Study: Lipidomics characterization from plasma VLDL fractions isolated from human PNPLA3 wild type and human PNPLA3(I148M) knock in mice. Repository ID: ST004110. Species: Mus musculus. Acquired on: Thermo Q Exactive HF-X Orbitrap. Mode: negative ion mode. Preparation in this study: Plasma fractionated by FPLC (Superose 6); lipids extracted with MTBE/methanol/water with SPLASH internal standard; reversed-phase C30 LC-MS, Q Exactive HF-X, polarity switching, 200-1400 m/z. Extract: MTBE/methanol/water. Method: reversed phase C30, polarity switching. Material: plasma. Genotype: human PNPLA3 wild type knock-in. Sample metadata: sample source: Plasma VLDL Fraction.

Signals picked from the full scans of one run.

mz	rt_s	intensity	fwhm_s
569.8677	237	5.3e4	8
638.8119	237	5.2e4	12
584.8407	237	4.6e4	6
224.8206	238	1.1e5	33
347.8760	238	6.3e4	26
239.0671	239	5.3e4	4
249.9635	239	5.0e4	7
521.8904	239	4.8e4	6
248.8276	239	8.2e4	42
249.0144	239	7.3e4	15
346.9973	239	5.7e4	26
356.8884	239	5.7e4	8
224.8034	239	5.2e4	13
212.9789	240	6.3e4	21
272.0506	240	5.1e4	8
392.8200	240	4.8e4	5
247.1054	241	9.3e4	35
225.9082	242	5.8e4	25
312.9200	243	4.2e4	15
540.9237	244	6.5e4	39
519.9190	244	5.9e4	12
415.9250	244	5.3e4	19
572.8218	244	4.6e4	9
212.9106	244	4.1e4	7
348.8576	245	6.1e4	4
262.9896	246	6.5e4	57
249.9637	246	4.9e4	13
494.8528	247	6.3e4	13
486.9520	247	5.1e4	9
301.5260	247	4.6e4	14
480.9605	248	5.0e4	4
371.1189	248	4.7e4	27
584.8400	248	4.4e4	10
285.9091	248	7.7e4	13
371.8762	248	6.3e4	14
460.8918	248	5.8e4	26
380.9311	248	4.2e4	9
490.8584	249	5.9e4	19
844.9477	249	4.9e4	11
522.9103	250	7.6e4	52
357.9045	250	7.6e4	14
249.1204	250	6.2e4	11
316.9610	250	6.2e4	17
514.8938	251	6.2e4	8
226.9656	253	7.2e4	27
582.8826	253	4.3e4	5
212.9106	254	5.0e4	5
239.9029	254	4.5e4	8
356.8884	255	5.4e4	16
634.8806	255	4.7e4	7
393.9434	255	3.8e4	5
249.9638	257	7.0e4	12
414.9851	257	4.7e4	22
301.5264	257	5.8e4	11
588.8350	257	5.8e4	32
233.9309	258	2.1e5	5
236.9294	258	1.3e5	10
225.9083	258	8.7e4	7
227.9065	258	8.2e4	8
334.0265	258	7.1e4	12
224.8034	258	5.1e4	7
569.8682	259	4.8e4	8
338.2707	260	1.9e5	6
212.9790	260	8.2e4	9
249.9637	261	6.2e4	6
556.8709	262	7.2e4	92
248.7298	262	7.2e4	12
632.8830	262	6.3e4	11
371.1188	262	4.1e4	4
253.0826	263	4.3e4	7
548.8829	263	4.1e4	6
616.8703	264	6.8e4	18
250.9806	264	5.4e4	7
249.1201	265	7.6e4	8
347.8759	265	6.2e4	17
331.9731	265	7.4e4	63
235.9197	265	6.3e4	5
316.0963	265	5.9e4	13
534.9312	267	8.8e4	120
844.9485	267	5.1e4	16
573.8909	267	4.2e4	6
494.8526	268	5.8e4	11
236.9295	268	5.7e4	12
426.8865	269	6.5e4	6
249.9641	269	5.9e4	6
346.9975	270	7.0e4	34
316.9611	270	6.2e4	11
225.9081	270	5.1e4	8
371.8763	270	4.1e4	6
534.8665	271	6.1e4	10
219.0984	271	5.4e4	12
668.8428	271	4.8e4	9
227.0281	273	7.7e4	77
616.8696	273	5.4e4	6
248.8272	273	7.5e4	16
224.8213	273	7.4e4	9
584.8412	273	5.0e4	21
542.8531	274	7.4e4	127
239.0672	274	5.5e4	8
349.8740	274	4.5e4	7
